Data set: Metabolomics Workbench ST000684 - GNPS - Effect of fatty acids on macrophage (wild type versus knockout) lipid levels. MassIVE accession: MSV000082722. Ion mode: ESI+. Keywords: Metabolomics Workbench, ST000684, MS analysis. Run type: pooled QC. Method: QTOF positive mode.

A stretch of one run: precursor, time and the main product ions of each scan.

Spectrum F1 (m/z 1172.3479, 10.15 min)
strong (>30%): 1172.3329
medium (5-30%): 742.5601 782.7206
weak (<5%): 59.0637 318.0060 445.3685 537.4935 549.4769 573.4971 575.5270 742.5919 846.7449 846.7721 851.7032 872.7629 987.7639 1059.7468 1155.7648

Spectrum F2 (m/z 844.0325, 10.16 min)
strong (>30%): 233.1966 313.2664 545.4655 547.4774 575.5092 577.5261 599.5315 807.8005 827.7221
medium (5-30%): 523.4565 543.4293 544.5353 545.4454 547.4400 549.4681 571.4693 571.4886 573.4958 599.4715 599.4933 825.8456 826.7991

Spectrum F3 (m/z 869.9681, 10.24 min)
strong (>30%): 88.1125 233.1890 549.4818 571.4704 572.5684 573.4832 575.5068 597.4917 599.5009 603.5339 782.5688 853.7177 853.7459
medium (5-30%): 337.2797 549.5087 551.5090 573.5164 577.5122 579.5249 601.5230 851.8607 852.7151

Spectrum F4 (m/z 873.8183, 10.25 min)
strong (>30%): 573.4872 574.4907 575.5017 576.5049 577.5178 578.5212 599.5025 600.5058 602.5211 856.7479
medium (5-30%): 243.2104 261.2214 262.2248 263.2368 313.2740 314.2774 339.2895 550.4924 601.5191 604.5372 838.7390 870.9844

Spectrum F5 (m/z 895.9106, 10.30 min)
strong (>30%): 88.1125 89.1159 551.5031 577.5137 578.5206
medium (5-30%): 116.1394 563.5051 575.5022 579.5209 580.5333 597.4797 598.4881 599.5106 600.5089 601.5246 623.5056 827.7140 829.6979 830.6702 860.7000 878.7334 879.7392

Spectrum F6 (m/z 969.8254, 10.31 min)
strong (>30%): 88.1122
medium (5-30%): 89.1152 577.5160 578.5210
weak (<5%): 903.7261 952.6870 952.7848

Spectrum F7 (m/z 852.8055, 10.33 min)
strong (>30%): 551.4954 552.4977 553.5052 554.5128 577.5108 578.5139 579.5190
medium (5-30%): 549.4880 550.4915 555.5146 575.5048 576.5069 580.5304 581.5287 605.5369 606.5439 607.5458 835.7570
weak (<5%): 597.4869

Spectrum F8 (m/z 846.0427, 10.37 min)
strong (>30%): 547.4735 549.4910 573.4827 575.5051 601.5186
medium (5-30%): 546.5493 548.4662 548.4966 548.5886 551.4807 551.5106 572.4747 574.4716 574.4852 575.4777 579.5103 811.7053 828.7188 828.7606 828.8244 829.6934 829.7191

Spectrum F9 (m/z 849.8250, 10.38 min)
strong (>30%): 549.4884 550.4914 551.5029 552.5060 575.5029 576.5063 578.5216
medium (5-30%): 548.4761 577.5178 603.5350 604.5392 832.7480

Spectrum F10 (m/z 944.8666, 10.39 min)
strong (>30%): 88.1129 944.8632

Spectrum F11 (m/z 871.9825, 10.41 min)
strong (>30%): 573.4867 575.5016 599.5039 855.7468
medium (5-30%): 549.4894 550.4995 551.4987 572.5690 576.5139 577.5184 597.5004 601.5211 837.7580 854.8373 855.7779
weak (<5%): 574.6057

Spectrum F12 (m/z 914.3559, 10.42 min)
strong (>30%): 609.8686 610.8748 611.8804 612.8873
medium (5-30%): 608.8550 613.8939 896.8716
weak (<5%): 895.8724
